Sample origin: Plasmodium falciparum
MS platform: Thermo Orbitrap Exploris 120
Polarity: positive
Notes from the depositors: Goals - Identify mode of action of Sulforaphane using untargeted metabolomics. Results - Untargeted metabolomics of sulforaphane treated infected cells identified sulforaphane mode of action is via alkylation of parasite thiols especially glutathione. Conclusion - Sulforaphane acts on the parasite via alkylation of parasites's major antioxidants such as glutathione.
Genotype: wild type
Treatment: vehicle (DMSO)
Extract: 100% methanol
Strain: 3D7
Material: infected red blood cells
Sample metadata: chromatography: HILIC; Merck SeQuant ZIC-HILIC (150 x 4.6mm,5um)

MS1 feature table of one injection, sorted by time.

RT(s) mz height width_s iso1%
409 101.071 2.5e5 24 -
409 409.231 2.4e5 85 -
409 641.107 2.4e5 6 -
409 685.032 2.3e5 5 -
409 374.237 2.2e5 47 -
409 260.161 2.1e5 44 -
410 81.045 1.7e6 17 -
410 393.311 3.5e5 110 -
410 340.774 2.8e5 18 -
410 305.125 2.2e5 21 -
411 262.119 2.5e5 22 -
413 356.254 2.7e5 25 -
413 680.874 2.2e5 6 -
414 340.249 5.2e5 8 -
414 232.118 3.7e5 18 -
414 213.094 2.8e5 10 -
414 340.239 2.4e5 37 -
415 268.104 1.4e6 15 11
415 479.192 3.7e5 13 -
416 134.027 1.5e6 16 -
416 387.188 6.4e5 22 -
416 88.022 4.8e5 12 -
416 351.251 2.8e5 38 -
417 220.118 2.1e6 24 12
417 247.111 4.5e5 24 -
417 210.197 2.2e5 76 -
418 471.354 1.4e6 79 -
418 213.095 3.9e5 23 -
418 656.414 3.3e5 4 -
419 340.277 3.0e5 42 -
419 212.089 3.7e5 14 -
419 671.624 3.2e5 5 -
419 456.184 2.3e5 19 -
419 227.085 2.2e5 16 -
420 251.070 1.9e6 19 10
420 104.071 1.5e6 20 -
420 171.149 6.8e5 117 -
421 81.045 1.8e6 18 -
421 245.095 1.4e6 17 11
421 524.283 5.2e5 13 27
